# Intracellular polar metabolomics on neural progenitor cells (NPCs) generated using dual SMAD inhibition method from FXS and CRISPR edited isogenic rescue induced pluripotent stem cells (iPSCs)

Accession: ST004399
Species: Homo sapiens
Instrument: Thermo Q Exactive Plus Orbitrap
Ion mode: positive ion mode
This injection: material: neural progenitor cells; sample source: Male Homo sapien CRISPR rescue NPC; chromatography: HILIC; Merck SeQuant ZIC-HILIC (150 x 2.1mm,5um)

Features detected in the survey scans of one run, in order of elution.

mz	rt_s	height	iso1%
451.196	336	4.7e5	-
152.037	336	3.2e5	-
221.095	336	2.6e5	-
406.167	336	2.0e5	-
200.183	336	1.4e5	-
106.086	337	3.8e5	-
409.211	337	2.3e5	-
79.042	337	2.0e5	-
140.068	337	1.8e5	-
501.164	337	1.4e5	-
148.116	337	1.3e5	-
444.123	337	1.1e5	-
501.181	339	4.0e5	-
356.184	339	1.3e5	-
726.287	340	2.4e5	73
553.116	340	1.8e5	-
173.128	340	1.5e5	-
140.070	340	1.4e5	-
537.142	340	1.2e5	-
607.238	342	4.4e5	41
734.275	342	4.1e5	52
396.227	342	2.6e5	-
534.123	342	2.2e5	-
615.226	342	2.0e5	-
81.920	342	1.7e5	-
132.065	342	1.3e5	-
154.053	342	9.1e4	-
382.211	343	3.2e5	-
388.156	343	2.9e5	-
531.123	343	1.8e5	-
488.189	343	1.6e5	-
365.171	343	7.8e4	-
369.216	345	1.5e5	-
169.072	345	1.0e5	-
118.082	346	2.7e5	-
345.196	346	2.4e5	-
239.078	346	2.0e5	-
443.195	346	1.7e5	-
432.200	346	1.6e5	-
978.382	346	1.2e5	-
188.092	346	1.2e5	-
192.174	346	8.9e4	-
421.173	346	7.4e4	-
152.082	347	1.0e5	-
383.216	347	1.0e5	-
116.090	347	9.9e4	-
248.149	349	2.0e5	-
299.174	349	2.0e5	-
255.100	349	1.4e5	-
163.098	349	1.1e5	-
345.206	349	9.9e4	-
72.045	349	6.9e4	-
118.082	350	2.3e5	-
759.265	350	2.2e5	-
203.139	350	8.6e4	-
122.096	350	6.5e4	-
472.176	352	3.2e5	-
164.092	352	2.6e5	-
128.090	352	1.1e5	-
172.060	352	8.0e4	-
368.424	352	7.0e4	-
175.108	352	6.9e4	-
189.087	353	2.9e5	-
283.069	353	2.9e5	-
521.169	353	1.6e5	-
156.065	355	7.8e4	-
159.092	355	6.4e4	-
184.060	356	1.4e5	-
114.078	356	8.1e4	-
177.138	356	6.2e4	-
268.089	356	5.2e4	-
100.051	356	5.0e4	-
227.102	357	8.5e4	-
170.096	357	7.0e4	-
210.133	357	6.9e4	-
192.024	357	6.9e4	-
163.108	359	8.3e4	-
121.040	359	7.0e4	-
103.087	359	6.5e4	-
134.071	359	6.4e4	-
182.048	359	6.1e4	-
232.083	359	5.0e4	-
321.131	360	1.2e5	-
284.206	360	1.0e5	-
177.095	360	7.6e4	-
220.040	360	6.0e4	-
236.073	360	5.2e4	-
138.066	362	3.3e5	-
215.102	362	1.6e5	-
188.092	362	1.5e5	-
186.076	362	1.1e5	-
206.102	362	9.2e4	-
277.104	362	9.1e4	-
196.108	362	7.6e4	-
126.077	362	7.1e4	-
122.077	362	6.1e4	-
198.001	362	4.9e4	-
107.061	363	2.9e5	-
112.039	363	9.9e4	-
223.107	363	9.1e4	-
165.066	363	7.5e4	-
196.116	363	6.9e4	-
108.081	363	6.4e4	-
177.113	363	5.7e4	-
207.113	363	5.1e4	-
156.102	363	4.2e4	-
135.092	365	1.0e5	-
220.108	365	5.1e4	-
238.118	365	5.0e4	-
136.067	365	4.9e4	-
138.055	366	2.5e5	-
204.087	366	2.0e5	-
157.061	366	1.2e5	-
147.055	366	7.3e4	-
253.147	366	6.1e4	-
150.077	367	2.3e5	-
365.105	367	9.8e4	-
195.088	367	8.7e4	-
207.017	367	8.3e4	-
160.061	367	8.1e4	-
348.070	367	7.6e4	-
183.077	367	7.4e4	-
207.124	367	6.1e4	-
82.066	367	6.1e4	-
146.129	367	5.6e4	-
184.097	367	5.5e4	-
122.060	367	5.1e4	-
339.373	370	1.8e5	-
416.373	372	4.6e5	-
101.108	372	4.6e5	-
129.139	372	4.5e5	-
210.196	372	4.3e5	-
241.154	372	4.3e5	-
96.081	372	4.2e5	-
116.107	372	4.1e5	-
164.067	372	4.0e5	-
428.275	372	3.9e5	-
157.170	372	3.8e5	-
89.108	372	3.8e5	-
344.227	372	3.7e5	-
142.097	372	3.6e5	-
184.181	372	3.6e5	-
190.107	372	3.5e5	-
278.248	372	3.5e5	-
193.133	372	3.4e5	-
156.113	372	3.4e5	-
284.197	372	3.4e5	-
160.181	372	3.3e5	-
155.081	372	3.3e5	-
167.154	372	3.1e5	-
134.118	372	3.1e5	-
154.097	372	3.1e5	-
137.071	372	3.0e5	-
170.129	372	3.0e5	-
213.159	372	2.9e5	-
144.138	372	2.9e5	-
150.112	372	2.9e5	-
133.097	372	2.9e5	-
168.113	372	2.8e5	-
123.092	372	2.8e5	-
151.096	372	2.8e5	-
161.128	372	2.8e5	-
222.116	372	2.8e5	-
192.138	372	2.8e5	-
137.082	372	2.7e5	-
149.128	372	2.7e5	-
185.128	372	2.6e5	-
156.149	372	2.6e5	-
117.139	372	2.5e5	-
283.175	372	2.5e5	-
388.253	372	2.5e5	-
112.112	372	2.4e5	-
300.201	372	2.3e5	-
222.112	372	2.3e5	-
126.066	372	2.2e5	-
182.165	372	2.1e5	-
223.165	372	2.1e5	-
116.118	372	2.1e5	-
117.066	372	2.0e5	-
158.165	372	1.9e5	-
160.097	372	1.9e5	-
168.149	372	1.9e5	-
128.082	372	1.8e5	-
210.112	372	1.8e5	-
119.118	372	1.8e5	-
208.133	372	1.8e5	-
198.123	372	1.8e5	-
169.133	372	1.8e5	-
119.083	372	1.7e5	-
193.154	372	1.7e5	-
89.071	372	1.7e5	-
212.084	372	1.7e5	-
187.144	372	1.7e5	-
365.206	372	1.7e5	-
206.154	372	1.7e5	-
248.233	372	1.6e5	-
87.044	372	1.5e5	-
172.144	372	1.5e5	-
87.056	372	1.5e5	-
89.060	372	1.5e5	-
189.159	372	1.4e5	-
103.123	372	1.4e5	-
75.056	372	1.4e5	-
184.108	372	1.4e5	-
128.143	372	1.4e5	-
167.093	372	1.4e5	-
193.118	373	3.3e5	-
282.119	373	2.4e5	-
231.097	373	7.6e4	-
227.139	373	6.5e4	-
122.077	373	5.9e4	-
147.092	373	5.4e4	-
127.039	375	8.0e4	-
252.191	375	3.8e4	-
194.048	376	7.3e4	-
278.903	376	6.2e4	-
187.108	377	2.9e5	-
128.954	377	2.5e5	-
152.057	377	1.9e5	-
142.050	377	1.6e5	-
165.066	377	7.8e4	-
128.107	377	7.1e4	-
160.901	377	6.7e4	-
375.937	377	6.5e4	-
257.258	377	5.7e4	-
154.050	377	5.4e4	-
238.118	377	5.3e4	-
198.001	377	5.3e4	-
212.033	377	5.3e4	-
181.133	377	4.8e4	-
81.045	379	3.8e5	-
150.077	379	2.9e5	-
147.076	379	2.1e5	-
164.082	379	7.5e4	-
150.055	379	7.1e4	-
232.083	379	6.5e4	-
203.102	379	6.4e4	-
149.107	379	6.2e4	-
146.137	379	6.1e4	-
126.077	379	5.5e4	-
245.149	379	5.2e4	-
183.149	379	4.7e4	-
163.123	379	4.5e4	-
178.086	380	5.7e4	-
244.078	382	1.4e5	-
178.107	382	9.0e4	-
296.045	382	6.9e4	-
248.078	382	6.8e4	-
340.376	382	5.0e4	-
146.129	383	8.1e4	-
239.248	383	7.4e4	-
164.070	383	7.2e4	-
155.137	383	5.4e4	-
192.102	383	3.8e4	-
381.079	385	2.0e5	-
220.108	385	8.8e4	-
106.100	385	7.8e4	-
228.134	385	6.5e4	-
124.112	385	5.7e4	-
139.098	385	5.5e4	-
166.072	386	8.0e4	-
185.165	386	7.3e4	-
200.139	386	7.1e4	-
204.179	386	5.3e4	-
339.264	386	5.1e4	-
169.072	388	5.8e4	-
195.088	388	5.7e4	-
195.076	388	5.6e4	-
82.066	388	5.4e4	-
221.074	388	5.3e4	-
226.107	389	7.7e4	-
207.124	389	6.6e4	-
162.050	390	1.4e5	-
212.103	390	9.2e4	-
220.040	390	7.2e4	-
118.095	390	6.8e4	-
172.144	390	4.7e4	-
118.090	392	2.0e5	-
174.076	392	1.0e5	-
160.108	392	8.3e4	-
144.927	392	5.9e4	-
150.077	393	2.2e5	-
82.014	393	8.5e4	-
140.126	393	8.1e4	-
225.123	393	8.0e4	-
383.217	393	7.0e4	-
205.082	393	6.9e4	-
375.936	393	5.8e4	-
202.155	393	5.8e4	-
163.112	393	5.4e4	-
198.001	393	5.2e4	-
164.118	395	2.4e5	-
118.082	395	1.8e5	-
157.045	395	8.4e4	-
184.097	395	6.5e4	-
147.092	396	7.9e4	-
196.144	396	6.2e4	-
164.082	396	6.0e4	-
186.160	396	5.7e4	-
245.113	396	5.5e4	-
181.133	396	4.9e4	-
91.055	398	2.0e5	-
206.102	398	6.3e4	-
206.154	398	5.3e4	-
158.129	399	3.5e5	-
71.061	399	8.5e4	-
371.122	399	6.8e4	-
147.149	399	6.2e4	-
242.284	399	6.0e4	-
207.076	399	5.7e4	-
144.113	400	3.2e5	-
116.057	400	2.1e5	-
116.030	400	1.8e5	-
163.086	400	1.6e5	-
172.144	400	7.8e4	-
122.060	400	6.5e4	-
405.199	400	6.5e4	-
209.128	400	5.8e4	-
171.109	400	5.5e4	-
156.065	400	4.7e4	-
160.034	402	4.0e5	-
150.077	402	2.3e5	-
225.144	402	1.2e5	-
158.117	402	1.2e5	-
378.132	402	1.1e5	-
221.092	402	8.0e4	-
445.164	402	8.0e4	-
236.139	402	7.6e4	-
228.134	402	7.5e4	-
196.097	402	6.9e4	-
205.097	402	5.7e4	-
194.048	403	3.4e5	-
255.155	403	1.7e5	-
283.132	403	1.5e5	-
365.105	403	1.4e5	-
316.190	403	1.3e5	-
247.106	403	1.2e5	-
239.160	403	1.1e5	-
149.082	403	1.0e5	-
268.186	403	1.0e5	-
83.050	403	8.7e4	-
168.102	403	8.5e4	-
133.133	403	6.9e4	-
254.149	403	6.8e4	-
136.112	403	6.6e4	-
177.066	403	6.5e4	-
207.017	403	6.2e4	-
177.139	403	5.7e4	-
153.138	405	1.2e5	-
95.049	405	1.2e5	-
126.091	405	1.1e5	-
327.158	405	1.0e5	-
82.066	405	9.3e4	-
210.133	405	6.4e4	-
163.144	405	6.3e4	-
292.186	405	5.1e4	-
91.055	406	3.4e5	-
198.112	406	3.0e5	-
119.049	406	2.9e5	-
116.112	406	1.1e5	-
150.091	406	1.1e5	-
280.186	406	1.1e5	-
137.082	406	8.4e4	-
216.084	406	7.6e4	-
224.091	406	7.3e4	-
277.137	406	6.0e4	-
208.097	406	5.6e4	-
226.045	408	1.8e5	-
180.113	408	1.4e5	-
220.093	408	1.1e5	-
138.091	408	1.0e5	-
178.086	408	9.7e4	-
344.227	408	7.8e4	-
147.044	409	2.3e5	-
132.149	409	1.7e5	-
162.091	409	1.4e5	-
170.092	409	9.2e4	-
88.095	409	7.8e4	-
164.070	409	6.6e4	-
215.094	409	5.8e4	-
118.077	410	2.6e5	-
216.123	410	1.4e5	-
146.154	410	1.2e5	-
126.128	410	9.6e4	-
121.065	410	8.7e4	-
124.044	410	7.0e4	-
156.102	410	6.6e4	-
200.237	410	6.0e4	-
228.101	412	1.4e5	-
122.096	412	7.2e4	-
150.077	413	1.9e5	-
119.126	413	1.2e5	-
206.102	413	8.1e4	-
196.108	413	7.0e4	-
143.039	415	1.3e5	-
161.096	415	7.8e4	-
114.103	416	4.4e5	-
91.055	416	2.1e5	-
118.083	416	1.4e5	-
130.106	416	1.3e5	-
